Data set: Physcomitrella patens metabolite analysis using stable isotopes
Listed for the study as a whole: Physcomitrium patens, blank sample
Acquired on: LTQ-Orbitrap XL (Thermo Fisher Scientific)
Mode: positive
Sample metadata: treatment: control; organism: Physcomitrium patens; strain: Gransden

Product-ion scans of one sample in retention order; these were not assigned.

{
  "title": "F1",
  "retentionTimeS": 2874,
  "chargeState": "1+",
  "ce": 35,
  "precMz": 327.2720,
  "peaks": [[97.071, 26], [129.130, 41], [143.115, 37], [146.966, 11], [155.074, 23], [169.121, 25], [199.100, 18], [213.089, 63], [227.264, 52], [249.276, 78], [267.168, 13], [281.181, 53], [291.173, 29], [309.178, 1000]]
}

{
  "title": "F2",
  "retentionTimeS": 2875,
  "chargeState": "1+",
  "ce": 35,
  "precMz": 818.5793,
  "peaks": [[361.692, 474], [457.280, 505], [459.732, 388], [497.413, 413], [565.430, 458], [586.782, 337], [640.357, 1000], [641.219, 556], [657.135, 429], [666.723, 317], [730.036, 992], [773.678, 355], [797.063, 377], [800.585, 784]]
}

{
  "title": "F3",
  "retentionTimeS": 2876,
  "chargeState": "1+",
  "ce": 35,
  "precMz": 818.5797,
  "peaks": [[335.327, 417], [509.471, 173], [523.097, 143], [527.044, 125], [537.367, 154], [541.525, 130], [621.668, 309], [639.460, 1000], [674.846, 178], [677.343, 152], [782.930, 292], [786.583, 190], [800.904, 613], [801.664, 136]]
}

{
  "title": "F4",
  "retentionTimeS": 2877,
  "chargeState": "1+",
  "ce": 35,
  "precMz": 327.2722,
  "peaks": [[111.066, 28], [129.132, 44], [137.113, 14], [141.147, 13], [143.090, 41], [155.069, 34], [157.097, 18], [199.172, 27], [213.186, 48], [227.106, 68], [281.146, 35], [291.187, 30], [299.159, 16], [309.179, 1000]]
}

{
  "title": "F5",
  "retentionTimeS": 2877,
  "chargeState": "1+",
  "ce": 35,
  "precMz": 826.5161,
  "peaks": [[467.431, 1000], [519.360, 277], [520.257, 393], [521.439, 150], [546.400, 394], [547.318, 261], [611.490, 530], [628.316, 186], [629.050, 150], [663.601, 941], [664.543, 454], [726.172, 180], [790.451, 416], [808.172, 427]]
}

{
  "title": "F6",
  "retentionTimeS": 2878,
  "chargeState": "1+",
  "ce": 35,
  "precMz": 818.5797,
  "peaks": [[243.247, 377], [590.747, 381], [615.391, 490], [635.615, 450], [640.619, 996], [657.404, 424], [678.172, 587], [731.591, 1000], [766.898, 382], [770.126, 396], [776.260, 576], [784.462, 907], [787.869, 917], [801.702, 452]]
}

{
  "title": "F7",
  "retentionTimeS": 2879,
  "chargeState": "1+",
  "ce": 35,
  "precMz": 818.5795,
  "peaks": [[243.287, 30], [287.112, 41], [335.180, 371], [337.336, 44], [361.368, 86], [497.352, 32], [529.602, 21], [547.477, 61], [621.459, 181], [639.516, 1000], [783.245, 103], [799.297, 22], [800.389, 35], [801.123, 34]]
}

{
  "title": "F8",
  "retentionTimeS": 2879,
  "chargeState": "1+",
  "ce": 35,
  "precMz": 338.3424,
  "peaks": [[128.157, 30], [135.092, 37], [149.191, 58], [163.214, 83], [198.162, 45], [212.219, 53], [219.279, 30], [226.256, 61], [233.251, 24], [240.236, 59], [268.245, 50], [282.264, 33], [303.332, 692], [321.237, 1000]]
}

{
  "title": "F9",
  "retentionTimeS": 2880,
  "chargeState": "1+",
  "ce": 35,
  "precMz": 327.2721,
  "peaks": [[111.068, 20], [129.119, 39], [141.075, 20], [143.138, 51], [155.155, 22], [157.159, 18], [171.092, 15], [199.133, 24], [213.163, 59], [227.154, 55], [249.273, 64], [281.120, 30], [291.269, 24], [309.238, 1000]]
}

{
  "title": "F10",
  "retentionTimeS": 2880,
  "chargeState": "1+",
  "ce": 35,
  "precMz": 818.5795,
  "peaks": [[283.273, 308], [387.351, 415], [523.295, 421], [524.296, 1000], [527.431, 447], [622.556, 807], [639.618, 537], [640.571, 655], [696.807, 295], [703.592, 422], [747.452, 327], [772.675, 420], [800.812, 525], [801.601, 886]]
}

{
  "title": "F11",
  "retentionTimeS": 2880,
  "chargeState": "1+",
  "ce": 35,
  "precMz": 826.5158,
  "peaks": [[374.741, 305], [467.265, 606], [521.607, 1000], [522.365, 312], [546.422, 326], [572.718, 264], [628.914, 732], [663.487, 910], [664.436, 870], [682.677, 437], [684.175, 242], [772.375, 355], [790.644, 310], [808.855, 496]]
}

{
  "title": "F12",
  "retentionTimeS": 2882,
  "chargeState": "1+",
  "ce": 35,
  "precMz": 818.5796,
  "peaks": [[285.272, 24], [287.296, 31], [335.297, 407], [337.395, 37], [359.330, 27], [361.356, 120], [497.128, 46], [547.423, 45], [621.573, 194], [639.445, 1000], [782.903, 31], [783.539, 65], [800.608, 28], [801.387, 26]]
}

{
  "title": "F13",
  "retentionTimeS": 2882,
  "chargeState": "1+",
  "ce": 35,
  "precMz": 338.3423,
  "peaks": [[123.129, 23], [135.174, 49], [137.045, 20], [142.170, 31], [149.176, 62], [153.143, 23], [181.232, 27], [184.231, 36], [191.208, 38], [219.174, 34], [240.284, 78], [282.307, 33], [296.259, 20], [321.230, 1000]]
}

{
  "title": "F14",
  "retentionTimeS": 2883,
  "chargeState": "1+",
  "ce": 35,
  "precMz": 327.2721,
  "peaks": [[111.125, 23], [128.949, 49], [137.052, 18], [143.096, 36], [155.153, 31], [169.126, 17], [185.140, 17], [199.197, 20], [213.166, 65], [227.162, 75], [249.201, 88], [267.076, 26], [291.209, 48], [309.192, 1000]]
}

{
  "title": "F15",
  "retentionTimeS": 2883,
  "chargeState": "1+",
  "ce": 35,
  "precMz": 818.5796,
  "peaks": [[260.994, 229], [335.331, 436], [431.912, 211], [478.559, 170], [514.807, 174], [523.419, 168], [617.142, 176], [619.285, 285], [640.433, 1000], [778.721, 182], [791.198, 174], [800.492, 269], [801.422, 918], [803.377, 189]]
}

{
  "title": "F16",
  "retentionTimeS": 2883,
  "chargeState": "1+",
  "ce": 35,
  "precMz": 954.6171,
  "peaks": [[516.471, 406], [526.534, 347], [527.512, 445], [609.096, 746], [613.392, 573], [628.689, 348], [679.534, 638], [696.492, 399], [698.734, 552], [731.413, 876], [744.859, 435], [813.419, 378], [936.649, 519], [937.872, 1000]]
}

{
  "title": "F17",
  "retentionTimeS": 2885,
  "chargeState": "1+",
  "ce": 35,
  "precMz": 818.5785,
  "peaks": [[243.273, 28], [287.295, 33], [335.255, 375], [337.226, 40], [361.318, 108], [497.393, 36], [547.474, 62], [621.505, 157], [639.453, 1000], [782.865, 43], [783.499, 73], [799.472, 26], [800.574, 33], [801.395, 28]]
}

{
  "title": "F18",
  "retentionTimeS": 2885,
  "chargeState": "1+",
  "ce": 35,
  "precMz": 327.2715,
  "peaks": [[129.046, 51], [141.068, 18], [143.062, 42], [155.167, 28], [169.131, 17], [183.224, 19], [199.139, 26], [213.180, 60], [227.041, 69], [249.274, 102], [267.097, 18], [281.233, 28], [291.250, 49], [309.194, 1000]]
}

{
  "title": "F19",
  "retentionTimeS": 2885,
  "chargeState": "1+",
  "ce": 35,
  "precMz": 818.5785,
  "peaks": [[335.736, 385], [562.337, 308], [563.400, 289], [591.378, 287], [622.645, 323], [638.965, 287], [639.667, 356], [640.882, 759], [647.905, 508], [657.174, 1000], [678.510, 274], [764.009, 276], [801.059, 483], [801.662, 496]]
}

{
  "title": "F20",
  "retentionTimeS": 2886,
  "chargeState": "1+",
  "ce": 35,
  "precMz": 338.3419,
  "peaks": [[123.021, 29], [149.157, 46], [156.144, 39], [177.186, 37], [191.197, 36], [219.179, 36], [226.259, 75], [240.287, 65], [254.251, 78], [268.234, 65], [282.345, 29], [296.229, 34], [303.355, 619], [321.181, 1000]]
}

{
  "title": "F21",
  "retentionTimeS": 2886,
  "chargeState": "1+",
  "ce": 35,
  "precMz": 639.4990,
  "peaks": [[287.337, 59], [335.253, 51], [337.277, 95], [379.370, 53], [389.344, 67], [527.520, 53], [529.519, 162], [541.479, 83], [547.529, 378], [555.515, 70], [565.516, 88], [579.386, 60], [603.565, 83], [621.451, 1000]]
}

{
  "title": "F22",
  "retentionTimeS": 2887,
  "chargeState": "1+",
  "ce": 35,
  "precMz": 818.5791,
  "peaks": [[243.266, 20], [285.271, 20], [287.244, 34], [335.237, 339], [337.332, 43], [361.324, 105], [547.487, 46], [621.465, 168], [639.421, 1000], [765.338, 20], [782.720, 27], [783.488, 82], [800.565, 30], [801.299, 33]]
}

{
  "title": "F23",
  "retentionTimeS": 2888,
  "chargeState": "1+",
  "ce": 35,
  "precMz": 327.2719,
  "peaks": [[129.168, 39], [137.086, 15], [143.031, 32], [155.125, 32], [169.138, 26], [173.219, 15], [183.191, 24], [199.129, 18], [213.068, 56], [227.109, 54], [249.172, 93], [281.203, 28], [291.330, 47], [309.215, 1000]]
}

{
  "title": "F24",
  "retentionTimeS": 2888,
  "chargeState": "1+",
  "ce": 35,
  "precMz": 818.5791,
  "peaks": [[286.188, 131], [359.413, 102], [363.852, 212], [463.033, 163], [471.186, 240], [496.852, 152], [559.131, 150], [567.183, 120], [570.547, 129], [640.380, 1000], [739.149, 88], [758.574, 184], [775.655, 130], [801.469, 775]]
}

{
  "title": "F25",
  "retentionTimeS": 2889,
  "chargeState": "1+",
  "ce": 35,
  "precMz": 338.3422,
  "peaks": [[109.116, 27], [111.153, 39], [135.147, 49], [142.166, 25], [151.130, 32], [191.099, 30], [226.160, 66], [240.223, 69], [254.185, 63], [268.146, 54], [282.300, 51], [296.324, 37], [303.344, 670], [321.206, 1000]]
}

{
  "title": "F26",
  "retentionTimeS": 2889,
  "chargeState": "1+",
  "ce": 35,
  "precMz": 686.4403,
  "peaks": [[241.282, 72], [259.287, 60], [269.263, 19], [287.300, 11], [361.413, 11], [545.307, 1000], [667.618, 16]]
}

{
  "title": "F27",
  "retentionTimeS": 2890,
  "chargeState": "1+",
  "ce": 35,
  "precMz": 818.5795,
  "peaks": [[243.283, 25], [335.274, 374], [337.288, 37], [361.327, 106], [497.127, 44], [529.356, 28], [547.438, 92], [607.315, 21], [621.533, 136], [639.429, 1000], [765.438, 23], [783.079, 86], [783.725, 35], [801.298, 53]]
}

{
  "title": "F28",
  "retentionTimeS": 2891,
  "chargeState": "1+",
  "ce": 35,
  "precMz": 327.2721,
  "peaks": [[111.017, 31], [129.096, 41], [143.097, 40], [155.077, 21], [157.075, 19], [169.051, 20], [199.163, 31], [213.187, 69], [227.115, 60], [249.250, 98], [281.156, 47], [291.342, 37], [299.098, 17], [309.194, 1000]]
}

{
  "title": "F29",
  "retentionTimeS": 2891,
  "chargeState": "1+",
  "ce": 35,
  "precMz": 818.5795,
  "peaks": [[335.347, 302], [336.180, 190], [433.285, 194], [505.305, 175], [515.211, 234], [551.389, 685], [621.248, 237], [640.510, 1000], [663.635, 578], [689.635, 198], [750.993, 228], [755.922, 207], [759.656, 290], [801.166, 215]]
}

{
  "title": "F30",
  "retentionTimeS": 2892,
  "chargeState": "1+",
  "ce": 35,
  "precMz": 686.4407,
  "peaks": [[241.278, 75], [259.123, 35], [269.273, 21], [287.199, 17], [361.381, 12], [545.356, 1000]]
}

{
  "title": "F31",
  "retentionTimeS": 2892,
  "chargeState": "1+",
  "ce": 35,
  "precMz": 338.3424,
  "peaks": [[163.127, 58], [170.199, 43], [198.249, 47], [207.140, 34], [212.229, 48], [226.194, 52], [240.211, 109], [247.278, 48], [268.333, 61], [296.242, 36], [303.330, 935], [310.226, 33], [320.717, 226], [321.346, 1000]]
}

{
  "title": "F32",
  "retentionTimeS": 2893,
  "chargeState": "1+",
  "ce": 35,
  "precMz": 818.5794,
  "peaks": [[243.227, 18], [287.256, 20], [335.281, 333], [337.243, 52], [361.256, 118], [497.301, 29], [529.422, 25], [547.453, 52], [565.393, 18], [621.489, 140], [639.510, 1000], [783.212, 73], [799.435, 22], [800.513, 24]]
}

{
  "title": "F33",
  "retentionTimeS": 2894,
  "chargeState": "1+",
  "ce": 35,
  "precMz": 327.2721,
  "peaks": [[109.096, 12], [118.905, 12], [129.042, 57], [143.155, 30], [155.102, 25], [157.147, 15], [169.126, 21], [198.960, 16], [213.159, 64], [227.114, 57], [249.306, 74], [281.057, 35], [291.266, 33], [309.161, 1000]]
}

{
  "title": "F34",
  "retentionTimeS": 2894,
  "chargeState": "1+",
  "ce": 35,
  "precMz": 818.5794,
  "peaks": [[335.152, 531], [361.848, 201], [470.758, 200], [481.887, 328], [563.518, 369], [595.511, 242], [623.196, 173], [633.461, 179], [640.208, 543], [730.908, 255], [760.377, 314], [783.493, 452], [801.274, 1000], [802.039, 170]]
}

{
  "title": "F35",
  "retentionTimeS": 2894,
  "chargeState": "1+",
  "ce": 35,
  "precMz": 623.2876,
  "peaks": [[545.303, 131], [562.326, 46], [563.346, 23], [573.258, 23], [605.231, 1000]]
}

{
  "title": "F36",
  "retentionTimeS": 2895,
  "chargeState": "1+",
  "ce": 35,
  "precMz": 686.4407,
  "peaks": [[241.192, 55], [259.126, 56], [361.438, 10], [545.346, 1000], [574.213, 13], [668.067, 36], [669.031, 19]]
}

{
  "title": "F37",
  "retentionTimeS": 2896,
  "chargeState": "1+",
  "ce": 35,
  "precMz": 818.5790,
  "peaks": [[243.224, 22], [287.283, 20], [335.351, 378], [337.280, 31], [361.254, 98], [497.282, 21], [529.420, 18], [547.459, 64], [621.504, 165], [639.445, 1000], [765.424, 20], [782.474, 18], [783.317, 94], [800.900, 43]]
}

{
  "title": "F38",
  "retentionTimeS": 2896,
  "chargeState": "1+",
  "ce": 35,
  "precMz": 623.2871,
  "peaks": [[545.322, 110], [562.251, 39], [563.443, 19], [573.262, 19], [591.369, 12], [605.239, 1000]]
}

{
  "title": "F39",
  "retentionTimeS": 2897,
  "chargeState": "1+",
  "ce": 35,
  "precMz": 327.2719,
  "peaks": [[128.987, 43], [143.106, 42], [155.162, 25], [169.087, 20], [183.091, 18], [185.053, 22], [199.122, 25], [213.171, 53], [227.076, 62], [249.167, 64], [266.993, 18], [281.170, 37], [291.240, 35], [309.208, 1000]]
}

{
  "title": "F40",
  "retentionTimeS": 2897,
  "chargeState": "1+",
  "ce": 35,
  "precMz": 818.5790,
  "peaks": [[335.309, 652], [360.215, 304], [438.869, 339], [479.193, 271], [497.535, 317], [515.496, 485], [640.327, 1000], [656.535, 236], [747.351, 235], [748.648, 285], [773.554, 231], [782.560, 421], [801.298, 374], [802.008, 324]]
}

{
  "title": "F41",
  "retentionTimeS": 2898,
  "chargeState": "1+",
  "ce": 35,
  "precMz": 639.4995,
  "peaks": [[267.332, 109], [287.276, 95], [335.250, 103], [379.432, 66], [389.262, 61], [449.411, 90], [487.288, 62], [529.526, 168], [547.447, 467], [555.581, 77], [565.440, 122], [597.438, 69], [603.491, 72], [621.397, 1000]]
}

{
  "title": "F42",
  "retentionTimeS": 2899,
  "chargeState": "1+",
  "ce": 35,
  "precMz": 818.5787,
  "peaks": [[243.248, 33], [287.299, 27], [335.314, 354], [337.419, 25], [361.398, 93], [497.244, 36], [547.456, 46], [620.918, 22], [621.571, 140], [639.481, 1000], [783.369, 103], [799.460, 22], [800.455, 25], [801.170, 44]]
}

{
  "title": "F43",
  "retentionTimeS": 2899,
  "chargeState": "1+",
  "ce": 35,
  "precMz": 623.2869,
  "peaks": [[545.322, 117], [562.452, 23], [563.307, 15], [573.336, 20], [591.351, 12], [605.254, 1000]]
}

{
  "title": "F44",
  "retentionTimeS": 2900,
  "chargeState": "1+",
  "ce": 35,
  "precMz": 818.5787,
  "peaks": [[335.390, 163], [359.236, 160], [493.099, 280], [521.499, 198], [537.205, 242], [551.743, 151], [604.113, 174], [640.416, 1000], [687.139, 268], [717.835, 203], [727.224, 506], [748.869, 180], [773.581, 228], [801.758, 812]]
}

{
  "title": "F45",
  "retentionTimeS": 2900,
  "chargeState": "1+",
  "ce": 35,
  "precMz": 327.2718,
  "peaks": [[111.140, 23], [129.027, 36], [143.172, 24], [155.181, 26], [169.148, 19], [171.077, 16], [213.107, 69], [227.233, 58], [249.141, 59], [253.128, 20], [267.156, 21], [281.126, 29], [291.313, 46], [309.251, 1000]]
}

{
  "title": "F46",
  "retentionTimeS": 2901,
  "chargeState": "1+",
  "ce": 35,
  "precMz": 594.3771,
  "peaks": [[184.086, 1000], [343.334, 10], [387.063, 12], [420.298, 14], [550.452, 12], [562.914, 10], [566.137, 11], [575.464, 24], [576.369, 28], [577.282, 19]]
}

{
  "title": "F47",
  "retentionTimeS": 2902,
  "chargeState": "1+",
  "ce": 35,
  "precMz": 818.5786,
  "peaks": [[285.243, 24], [287.187, 34], [335.262, 361], [337.181, 36], [361.316, 132], [497.205, 41], [529.560, 21], [547.467, 54], [621.414, 159], [639.391, 1000], [765.297, 24], [783.262, 99], [799.093, 24], [800.830, 55]]
}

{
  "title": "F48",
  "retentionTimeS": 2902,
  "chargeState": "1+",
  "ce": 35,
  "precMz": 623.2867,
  "peaks": [[545.341, 126], [562.300, 27], [563.255, 12], [573.280, 19], [605.265, 1000]]
}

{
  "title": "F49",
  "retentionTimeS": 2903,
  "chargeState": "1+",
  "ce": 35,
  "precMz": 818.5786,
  "peaks": [[336.305, 271], [399.444, 140], [451.481, 117], [509.508, 105], [565.928, 113], [640.364, 1000], [657.243, 140], [741.509, 133], [774.303, 107], [783.069, 157], [784.692, 104], [792.715, 126], [800.880, 220], [801.639, 174]]
}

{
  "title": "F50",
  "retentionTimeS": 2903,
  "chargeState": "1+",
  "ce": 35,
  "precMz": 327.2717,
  "peaks": [[129.160, 35], [143.048, 31], [155.133, 28], [171.176, 13], [183.158, 15], [199.124, 17], [213.172, 73], [225.053, 11], [227.096, 47], [239.266, 11], [267.110, 16], [281.147, 40], [291.302, 44], [309.193, 1000]]
}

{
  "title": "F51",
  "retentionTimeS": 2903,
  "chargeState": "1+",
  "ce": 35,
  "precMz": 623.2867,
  "peaks": [[545.302, 110], [546.380, 131], [563.331, 10], [564.421, 12], [573.302, 10], [574.347, 19], [591.327, 20], [592.444, 18], [605.256, 993], [606.239, 1000]]
}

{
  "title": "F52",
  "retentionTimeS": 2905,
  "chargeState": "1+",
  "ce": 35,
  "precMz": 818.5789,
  "peaks": [[269.244, 25], [287.325, 23], [335.245, 424], [337.359, 50], [361.192, 125], [497.234, 35], [529.491, 27], [547.425, 58], [621.575, 170], [639.435, 1000], [765.515, 24], [783.347, 95], [800.170, 24], [801.128, 45]]
}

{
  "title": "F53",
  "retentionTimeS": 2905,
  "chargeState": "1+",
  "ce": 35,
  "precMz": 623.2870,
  "peaks": [[545.337, 131], [562.377, 21], [573.433, 16], [591.334, 15], [605.323, 1000]]
}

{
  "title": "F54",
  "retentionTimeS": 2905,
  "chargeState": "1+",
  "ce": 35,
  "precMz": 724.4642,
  "peaks": [[292.357, 207], [329.714, 129], [335.255, 154], [377.658, 150], [489.351, 309], [573.081, 127], [582.442, 123], [614.668, 113], [647.442, 221], [674.002, 282], [679.494, 174], [681.799, 146], [705.373, 882], [706.440, 1000]]
}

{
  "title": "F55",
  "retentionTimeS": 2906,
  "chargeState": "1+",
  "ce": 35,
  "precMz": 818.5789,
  "peaks": [[269.139, 315], [335.242, 212], [336.081, 227], [508.309, 187], [519.767, 323], [639.484, 980], [640.528, 1000], [647.283, 192], [734.570, 487], [743.555, 395], [765.480, 186], [783.039, 224], [800.848, 566], [801.623, 907]]
}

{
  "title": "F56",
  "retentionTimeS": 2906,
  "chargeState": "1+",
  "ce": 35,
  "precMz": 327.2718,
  "peaks": [[97.098, 16], [129.096, 43], [143.147, 32], [155.138, 42], [157.105, 19], [183.135, 18], [197.161, 15], [199.108, 30], [213.014, 60], [227.079, 45], [249.292, 65], [281.224, 32], [291.151, 45], [309.175, 1000]]
}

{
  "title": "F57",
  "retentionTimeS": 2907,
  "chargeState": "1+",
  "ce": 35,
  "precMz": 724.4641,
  "peaks": [[417.210, 28], [435.339, 58], [509.360, 169], [527.304, 1000], [635.269, 27], [653.416, 41], [657.713, 27], [671.325, 87], [687.956, 25], [688.747, 81], [689.434, 388], [705.160, 155], [706.241, 68], [707.342, 41]]
}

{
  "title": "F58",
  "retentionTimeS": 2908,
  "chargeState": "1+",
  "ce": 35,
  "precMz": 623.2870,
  "peaks": [[545.295, 139], [562.302, 19], [563.323, 14], [573.292, 22], [591.399, 15], [605.246, 1000]]
}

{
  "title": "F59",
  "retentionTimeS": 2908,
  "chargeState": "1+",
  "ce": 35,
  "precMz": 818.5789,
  "peaks": [[295.171, 111], [313.009, 101], [335.117, 241], [401.354, 136], [489.528, 121], [497.393, 109], [513.554, 93], [547.531, 106], [621.479, 216], [639.522, 1000], [728.154, 114], [783.003, 496], [799.421, 234], [800.946, 98]]
}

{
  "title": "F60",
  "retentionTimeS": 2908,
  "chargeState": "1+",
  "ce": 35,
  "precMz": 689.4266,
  "peaks": [[417.308, 17], [435.462, 46], [503.299, 17], [509.314, 54], [525.381, 45], [527.342, 1000], [539.397, 20], [551.315, 20], [569.408, 25], [617.437, 25], [635.350, 29], [653.507, 64], [670.703, 31], [671.421, 80]]
}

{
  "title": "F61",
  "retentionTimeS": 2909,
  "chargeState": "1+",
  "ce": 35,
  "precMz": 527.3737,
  "peaks": [[293.252, 39], [309.259, 32], [333.271, 37], [337.197, 51], [351.292, 53], [399.390, 59], [417.420, 292], [429.356, 32], [434.805, 57], [435.429, 759], [443.398, 47], [453.257, 129], [491.365, 60], [509.327, 1000]]
}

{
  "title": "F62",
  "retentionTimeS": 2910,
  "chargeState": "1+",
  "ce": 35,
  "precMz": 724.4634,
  "peaks": [[417.399, 23], [435.217, 48], [453.409, 19], [509.317, 81], [527.342, 1000], [653.415, 34], [663.417, 19], [671.207, 93], [675.091, 24], [689.120, 530], [704.843, 56], [705.466, 96], [706.374, 54], [707.602, 33]]
}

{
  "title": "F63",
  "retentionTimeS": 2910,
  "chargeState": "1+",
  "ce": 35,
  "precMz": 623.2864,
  "peaks": [[545.392, 132], [562.353, 16], [563.360, 10], [573.359, 18], [591.504, 11], [605.234, 1000]]
}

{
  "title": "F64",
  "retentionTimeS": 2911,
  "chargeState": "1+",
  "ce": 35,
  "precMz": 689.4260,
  "peaks": [[417.425, 18], [435.348, 38], [503.201, 18], [509.411, 51], [525.458, 39], [527.369, 1000], [539.331, 15], [551.442, 27], [569.437, 27], [581.425, 13], [617.374, 20], [635.483, 51], [653.497, 61], [671.328, 120]]
}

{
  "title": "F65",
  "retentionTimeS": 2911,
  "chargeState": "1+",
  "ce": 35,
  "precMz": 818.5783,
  "peaks": [[335.237, 241], [435.513, 224], [469.324, 124], [521.117, 103], [526.656, 134], [538.379, 106], [609.360, 138], [621.546, 427], [636.668, 151], [639.488, 1000], [751.164, 122], [783.633, 113], [799.644, 124], [800.514, 396]]
}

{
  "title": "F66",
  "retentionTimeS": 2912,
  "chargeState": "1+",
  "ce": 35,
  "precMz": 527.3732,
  "peaks": [[323.330, 29], [333.273, 42], [335.394, 34], [337.266, 45], [351.279, 49], [399.324, 52], [417.327, 263], [429.357, 40], [435.341, 739], [443.232, 51], [453.335, 117], [491.556, 70], [499.367, 32], [509.342, 1000]]
}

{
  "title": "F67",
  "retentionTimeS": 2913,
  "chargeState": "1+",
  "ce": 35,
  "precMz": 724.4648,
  "peaks": [[335.395, 20], [435.229, 65], [509.431, 172], [527.419, 1000], [612.506, 29], [613.388, 22], [623.344, 26], [653.229, 52], [671.226, 110], [674.007, 32], [688.503, 82], [689.368, 471], [705.280, 138], [706.401, 128]]
}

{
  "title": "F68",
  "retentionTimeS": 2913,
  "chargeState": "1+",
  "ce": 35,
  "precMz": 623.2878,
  "peaks": [[545.317, 132], [562.367, 17], [573.283, 19], [591.416, 20], [605.236, 1000]]
}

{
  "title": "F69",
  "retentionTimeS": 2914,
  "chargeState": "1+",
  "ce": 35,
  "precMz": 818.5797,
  "peaks": [[335.274, 731], [361.299, 166], [451.305, 182], [527.973, 268], [539.401, 234], [547.493, 193], [549.409, 174], [639.252, 1000], [714.047, 169], [715.216, 165], [718.511, 193], [729.672, 209], [783.776, 273], [800.387, 582]]
}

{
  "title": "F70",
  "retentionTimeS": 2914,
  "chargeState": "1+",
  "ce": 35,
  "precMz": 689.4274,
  "peaks": [[417.488, 12], [435.401, 36], [503.174, 25], [509.299, 58], [525.373, 37], [527.365, 1000], [539.359, 11], [551.390, 20], [569.555, 18], [617.265, 33], [635.330, 31], [653.387, 72], [670.700, 37], [671.418, 89]]
}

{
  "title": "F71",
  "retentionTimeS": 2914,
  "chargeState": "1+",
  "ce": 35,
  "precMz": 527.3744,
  "peaks": [[351.257, 65], [389.387, 35], [393.272, 34], [399.336, 49], [411.444, 31], [415.281, 37], [417.370, 252], [429.421, 31], [435.309, 681], [453.483, 177], [481.331, 39], [491.455, 62], [499.390, 35], [509.326, 1000]]
}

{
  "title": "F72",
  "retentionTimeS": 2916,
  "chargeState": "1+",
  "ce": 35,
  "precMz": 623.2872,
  "peaks": [[545.305, 143], [546.350, 55], [561.328, 41], [562.311, 23], [573.315, 22], [591.313, 18], [605.309, 1000], [606.249, 322]]
}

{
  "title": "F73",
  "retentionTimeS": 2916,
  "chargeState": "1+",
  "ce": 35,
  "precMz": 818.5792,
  "peaks": [[285.235, 133], [334.789, 127], [335.391, 305], [359.292, 75], [361.387, 162], [508.746, 77], [523.381, 77], [578.575, 74], [621.471, 95], [639.422, 1000], [782.427, 200], [783.570, 167], [799.510, 74], [800.396, 137]]
}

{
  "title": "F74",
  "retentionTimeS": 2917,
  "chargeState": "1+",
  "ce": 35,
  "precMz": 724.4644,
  "peaks": [[365.986, 118], [493.579, 103], [560.505, 88], [566.423, 96], [583.555, 124], [593.522, 101], [611.446, 147], [625.528, 229], [646.937, 250], [675.329, 198], [678.981, 95], [705.544, 1000], [706.567, 540], [707.464, 247]]
}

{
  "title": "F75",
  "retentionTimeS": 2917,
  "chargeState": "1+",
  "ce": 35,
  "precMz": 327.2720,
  "peaks": [[129.102, 55], [143.106, 34], [155.080, 27], [169.034, 23], [183.100, 20], [199.101, 21], [211.143, 18], [213.101, 60], [227.061, 46], [249.190, 112], [281.143, 34], [291.297, 41], [299.260, 26], [309.182, 1000]]
}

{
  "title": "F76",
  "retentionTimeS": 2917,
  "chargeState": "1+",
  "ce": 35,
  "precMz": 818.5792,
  "peaks": [[395.355, 349], [400.056, 330], [538.629, 424], [634.721, 756], [639.620, 753], [640.654, 616], [656.842, 638], [721.588, 300], [729.672, 327], [751.961, 451], [776.088, 322], [785.517, 411], [792.027, 633], [801.530, 1000]]
}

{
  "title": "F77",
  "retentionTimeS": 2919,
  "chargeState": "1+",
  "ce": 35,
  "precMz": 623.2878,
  "peaks": [[545.279, 130], [546.288, 63], [561.320, 53], [562.313, 18], [563.252, 12], [573.286, 22], [574.383, 10], [591.411, 14], [605.254, 1000], [606.254, 381]]
}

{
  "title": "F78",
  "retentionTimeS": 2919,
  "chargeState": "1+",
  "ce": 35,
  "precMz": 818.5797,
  "peaks": [[335.249, 303], [361.174, 97], [457.004, 108], [487.508, 114], [492.540, 124], [529.618, 96], [552.222, 78], [627.415, 98], [639.415, 1000], [641.955, 77], [765.815, 92], [786.630, 138], [799.228, 93], [800.412, 272]]
}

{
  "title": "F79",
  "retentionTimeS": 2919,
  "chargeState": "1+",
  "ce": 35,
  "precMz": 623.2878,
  "peaks": [[545.333, 141], [546.318, 140], [573.305, 20], [574.420, 25], [591.251, 23], [592.367, 15], [605.240, 954], [606.280, 1000]]
}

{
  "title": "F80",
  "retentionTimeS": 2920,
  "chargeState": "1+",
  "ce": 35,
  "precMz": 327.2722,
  "peaks": [[109.091, 19], [129.155, 56], [143.079, 35], [155.146, 35], [157.200, 17], [169.159, 21], [185.187, 19], [199.102, 21], [213.168, 81], [227.175, 59], [249.251, 71], [267.256, 19], [291.125, 35], [309.187, 1000]]
}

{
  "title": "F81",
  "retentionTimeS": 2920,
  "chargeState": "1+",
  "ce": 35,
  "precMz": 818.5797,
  "peaks": [[335.349, 243], [462.851, 151], [529.317, 151], [540.291, 142], [547.514, 195], [563.581, 621], [623.753, 135], [639.767, 403], [640.477, 1000], [657.320, 181], [773.661, 207], [783.154, 261], [801.348, 900], [802.312, 266]]
}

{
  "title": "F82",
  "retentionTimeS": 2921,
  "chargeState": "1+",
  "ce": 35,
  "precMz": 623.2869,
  "peaks": [[545.299, 132], [546.384, 58], [561.308, 41], [562.360, 17], [563.366, 14], [573.320, 18], [591.515, 13], [605.297, 1000], [606.213, 327]]
}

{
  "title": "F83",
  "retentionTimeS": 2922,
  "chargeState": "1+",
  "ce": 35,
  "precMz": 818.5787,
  "peaks": [[335.368, 385], [361.175, 463], [465.562, 195], [467.404, 156], [509.111, 137], [547.534, 116], [565.107, 124], [603.490, 146], [638.605, 120], [639.482, 1000], [737.617, 191], [759.623, 143], [783.166, 112], [800.727, 248]]
}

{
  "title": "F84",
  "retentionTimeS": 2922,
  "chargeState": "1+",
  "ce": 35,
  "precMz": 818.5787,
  "peaks": [[284.974, 287], [291.348, 192], [335.355, 236], [361.424, 225], [548.680, 230], [559.524, 367], [563.472, 322], [639.123, 1000], [640.468, 958], [643.676, 247], [659.898, 250], [758.540, 227], [763.272, 190], [801.549, 340]]
}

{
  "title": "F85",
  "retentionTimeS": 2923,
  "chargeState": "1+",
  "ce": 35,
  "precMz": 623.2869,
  "peaks": [[545.299, 127], [546.354, 127], [573.393, 16], [577.212, 10], [591.315, 29], [592.288, 18], [605.258, 824], [606.249, 1000]]
}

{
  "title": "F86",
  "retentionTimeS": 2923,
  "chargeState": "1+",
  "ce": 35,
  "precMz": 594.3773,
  "peaks": [[184.140, 1000], [338.148, 12], [356.187, 15], [509.402, 12], [531.455, 10], [534.400, 19], [550.449, 13], [576.439, 23], [577.381, 21]]
}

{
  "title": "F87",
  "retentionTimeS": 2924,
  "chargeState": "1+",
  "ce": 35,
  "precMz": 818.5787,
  "peaks": [[287.316, 39], [335.303, 375], [337.343, 26], [359.299, 33], [361.331, 116], [363.305, 30], [497.135, 30], [527.442, 23], [547.335, 71], [621.447, 160], [639.426, 1000], [765.517, 25], [783.222, 114], [801.256, 49]]
}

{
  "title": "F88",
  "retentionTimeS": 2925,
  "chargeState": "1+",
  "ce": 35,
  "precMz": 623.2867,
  "peaks": [[545.336, 139], [562.357, 16], [563.292, 11], [573.384, 17], [591.367, 19], [605.281, 1000]]
}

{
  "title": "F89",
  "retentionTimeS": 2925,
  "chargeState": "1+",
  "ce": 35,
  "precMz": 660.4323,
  "peaks": [[201.178, 170], [337.210, 199], [445.193, 57], [463.292, 1000], [480.161, 49], [481.229, 456], [537.113, 40], [569.469, 38], [575.697, 23], [607.231, 102], [610.532, 21], [625.298, 155], [641.565, 79], [642.497, 52]]
}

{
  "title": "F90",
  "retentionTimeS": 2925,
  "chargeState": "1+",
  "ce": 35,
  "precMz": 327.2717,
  "peaks": [[109.112, 14], [111.139, 15], [143.145, 33], [155.136, 23], [169.139, 12], [199.128, 18], [213.229, 51], [227.056, 62], [249.206, 77], [266.988, 15], [281.325, 19], [291.223, 35], [299.130, 13], [309.194, 1000]]
}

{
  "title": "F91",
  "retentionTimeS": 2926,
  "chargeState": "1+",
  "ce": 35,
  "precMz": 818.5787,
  "peaks": [[335.309, 955], [454.513, 248], [474.934, 458], [477.457, 236], [488.148, 295], [566.609, 215], [631.396, 221], [639.180, 316], [640.497, 1000], [657.126, 616], [667.562, 230], [692.901, 396], [738.436, 305], [801.456, 356]]
}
